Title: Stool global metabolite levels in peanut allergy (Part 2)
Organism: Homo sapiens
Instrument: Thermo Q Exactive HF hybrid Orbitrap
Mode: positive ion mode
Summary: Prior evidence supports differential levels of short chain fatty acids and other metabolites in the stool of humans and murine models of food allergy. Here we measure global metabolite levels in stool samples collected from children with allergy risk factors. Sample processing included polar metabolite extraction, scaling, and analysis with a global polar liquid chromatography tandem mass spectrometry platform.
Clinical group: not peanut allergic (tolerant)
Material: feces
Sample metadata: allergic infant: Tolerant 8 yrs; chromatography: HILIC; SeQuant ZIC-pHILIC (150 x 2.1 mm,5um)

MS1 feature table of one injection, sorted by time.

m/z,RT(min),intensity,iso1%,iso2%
284.1119,10.15,1.3e5,-,-
332.1910,10.15,1.3e5,-,-
200.0668,10.15,1.3e5,-,-
277.0692,10.15,1.3e5,-,-
231.1713,10.15,1.3e5,-,-
274.1282,10.15,1.2e5,-,-
303.1539,10.15,1.2e5,-,-
156.1022,10.15,1.1e5,-,-
263.1232,10.15,1.1e5,-,-
286.1275,10.18,4.1e5,25,-
262.1273,10.18,3.1e5,-,-
262.1296,10.18,2.7e5,-,-
273.1457,10.18,1.6e5,-,-
275.1224,10.18,1.6e5,-,-
246.0384,10.18,1.5e5,-,-
345.1754,10.18,1.4e5,-,-
247.1046,10.18,1.4e5,-,-
229.1172,10.18,1.3e5,-,-
292.1404,10.18,1.2e5,-,-
314.1226,10.18,1.1e5,-,-
124.0430,10.18,1.1e5,-,-
270.1077,10.18,1.1e5,-,-
264.1066,10.18,1.1e5,-,-
259.0917,10.18,1.1e5,-,-
152.0710,10.18,1.1e5,-,-
184.0606,10.18,1.0e5,-,-
158.0927,10.21,2.4e5,-,-
261.1095,10.21,1.9e5,-,-
246.1336,10.21,1.2e5,-,-
394.1477,10.21,1.2e5,-,-
102.0555,10.21,1.1e5,-,-
193.0903,10.21,1.1e5,-,-
382.1726,10.21,1.1e5,-,-
248.1137,10.23,5.6e5,-,-
218.0489,10.23,5.0e5,-,-
286.1297,10.23,3.5e5,30,-
135.1021,10.23,3.3e5,-,-
274.0912,10.23,3.0e5,-,-
198.0767,10.23,2.8e5,-,-
174.1128,10.23,2.4e5,-,-
246.1802,10.23,2.3e5,-,-
244.0807,10.23,2.3e5,-,-
290.1360,10.23,2.2e5,-,-
232.0807,10.23,1.7e5,-,-
261.1071,10.23,1.6e5,-,-
258.0983,10.23,1.6e5,-,-
294.1198,10.23,1.3e5,-,-
342.1409,10.23,1.3e5,-,-
269.1490,10.23,1.2e5,-,-
238.0696,10.23,1.1e5,-,-
275.1334,10.23,1.1e5,-,-
305.1356,10.25,4.3e5,-,-
218.0476,10.25,4.1e5,-,-
141.0380,10.25,2.1e5,-,-
274.0932,10.25,2.1e5,-,-
234.1329,10.25,1.7e5,-,-
281.1482,10.25,1.6e5,-,-
204.1424,10.25,1.3e5,-,-
337.1355,10.25,1.2e5,-,-
254.1036,10.25,1.1e5,-,-
188.0920,10.25,1.1e5,-,-
205.0893,10.25,1.1e5,-,-
315.1564,10.28,2.4e5,-,-
130.0503,10.28,2.4e5,-,-
281.1508,10.28,2.1e5,-,-
232.0826,10.28,1.6e5,-,-
214.0903,10.28,1.6e5,-,-
230.1033,10.28,1.6e5,-,-
172.0973,10.28,1.5e5,-,-
290.1245,10.28,1.5e5,-,-
148.0608,10.28,1.3e5,-,-
245.1237,10.28,1.3e5,-,-
246.1823,10.28,1.3e5,-,-
275.1586,10.28,1.3e5,-,-
303.1647,10.28,1.2e5,-,-
152.1284,10.28,1.2e5,-,-
262.1393,10.28,1.1e5,-,-
272.1618,10.28,1.1e5,-,-
196.0611,10.28,1.1e5,-,-
340.1221,10.28,1.1e5,-,-
213.0877,10.28,1.0e5,-,-
200.1036,10.30,2.8e5,-,-
315.1534,10.30,2.7e5,22,-
192.1231,10.30,2.4e5,-,-
244.0827,10.30,2.1e5,-,-
226.0702,10.30,2.0e5,-,-
231.0853,10.30,1.6e5,-,-
165.0956,10.30,1.2e5,-,-
215.1035,10.30,1.2e5,-,-
186.0763,10.30,1.1e5,-,-
271.1383,10.30,1.0e5,-,-
305.1327,10.32,3.4e5,-,-
199.1082,10.32,2.9e5,-,-
105.0743,10.32,1.6e5,-,-
216.0969,10.32,1.5e5,-,-
195.1132,10.32,1.2e5,-,-
312.1649,10.34,2.5e5,-,-
204.1236,10.34,2.3e5,-,-
203.1029,10.34,1.9e5,-,-
97.9920,10.34,1.3e5,-,-
291.1356,10.34,1.3e5,-,-
100.0763,10.36,5.6e5,-,-
247.1280,10.39,3.2e5,-,-
214.0717,10.39,2.5e5,-,-
332.1354,10.39,2.1e5,-,-
205.0828,10.39,1.6e5,-,-
203.1031,10.41,2.6e5,-,-
312.1680,10.41,2.5e5,-,-
263.1615,10.41,2.3e5,-,-
216.0984,10.41,2.0e5,-,-
278.1249,10.41,2.0e5,-,-
292.1041,10.41,1.2e5,-,-
207.0974,10.41,1.1e5,-,-
220.0810,10.41,1.1e5,-,-
283.1411,10.43,3.5e5,18,-
332.1322,10.43,2.1e5,-,-
263.1588,10.43,2.0e5,-,-
365.1837,10.43,1.5e5,34,-
144.1024,10.43,1.4e5,-,-
188.1037,10.43,1.1e5,-,-
287.1219,10.45,1.4e5,-,-
332.0934,10.45,1.3e5,-,-
292.1010,10.45,1.1e5,-,-
284.1733,10.45,1.1e5,-,-
218.1030,10.47,4.2e5,-,-
283.1388,10.47,3.9e5,16,-
220.1186,10.47,3.5e5,-,-
206.0487,10.47,2.1e5,-,-
365.1801,10.47,2.0e5,26,-
218.1392,10.47,1.6e5,-,-
320.1435,10.47,1.5e5,-,-
190.1190,10.47,1.5e5,-,-
332.0969,10.47,1.4e5,-,-
269.1144,10.47,1.4e5,-,-
132.0660,10.47,1.2e5,-,-
176.1340,10.50,2.9e5,-,-
342.1675,10.50,2.5e5,17,-
228.0875,10.50,2.0e5,-,-
320.1468,10.50,1.8e5,-,-
269.1119,10.50,1.4e5,-,-
205.0687,10.50,1.4e5,-,-
303.1534,10.50,1.3e5,-,-
287.1251,10.50,1.3e5,-,-
275.1614,10.50,1.1e5,-,-
242.1035,10.53,1.2e5,-,-
342.1644,10.55,2.5e5,17,-
244.1281,10.55,1.7e5,-,-
189.0874,10.55,1.5e5,-,-
98.0607,10.55,1.5e5,-,-
189.0764,10.55,1.3e5,-,-
210.0980,10.55,1.2e5,-,-
218.1397,10.55,1.2e5,-,-
233.0623,10.55,1.1e5,-,-
256.1670,10.55,1.1e5,-,-
228.1089,10.55,1.1e5,-,-
189.1238,10.58,5.9e5,-,-
260.1602,10.58,4.8e5,16,-
187.0716,10.58,3.3e5,-,-
171.0657,10.58,2.9e5,-,-
192.1232,10.58,2.2e5,-,-
177.5981,10.58,2.2e5,-,-
234.0780,10.58,1.9e5,-,-
298.1887,10.58,1.7e5,-,-
211.0580,10.58,1.6e5,-,-
326.1464,10.58,1.1e5,-,-
248.1123,10.60,6.4e5,-,-
241.1287,10.60,3.6e5,-,-
220.1298,10.60,1.9e5,-,-
219.1348,10.60,1.9e5,-,-
242.0914,10.60,1.8e5,-,-
233.0642,10.60,1.6e5,-,-
146.9808,10.60,1.5e5,-,-
364.1461,10.60,1.4e5,-,-
303.1566,10.60,1.4e5,-,-
210.0766,10.62,2.9e5,-,-
260.1613,10.64,4.5e5,17,-
228.0860,10.64,1.5e5,-,-
271.1301,10.64,1.4e5,-,-
300.1305,10.64,1.2e5,-,-
177.0872,10.64,1.1e5,-,-
232.0920,10.64,1.0e5,-,-
173.0925,10.66,5.9e5,-,-
206.1389,10.66,3.9e5,-,-
188.0670,10.66,3.5e5,-,-
187.1082,10.66,2.5e5,-,-
340.1849,10.66,1.2e5,-,-
254.1011,10.66,1.2e5,-,-
232.0938,10.66,1.2e5,-,-
228.1068,10.66,1.1e5,-,-
238.1298,10.66,1.1e5,-,-
271.0996,10.66,1.0e5,-,-
262.0676,10.66,1.0e5,-,-
173.5797,10.69,3.2e5,-,-
225.1217,10.69,2.1e5,-,-
214.0913,10.69,2.0e5,-,-
97.9920,10.69,1.5e5,-,-
228.0984,10.71,3.9e5,-,-
259.1298,10.71,3.9e5,-,-
178.0714,10.71,3.0e5,-,-
160.0609,10.71,2.1e5,-,-
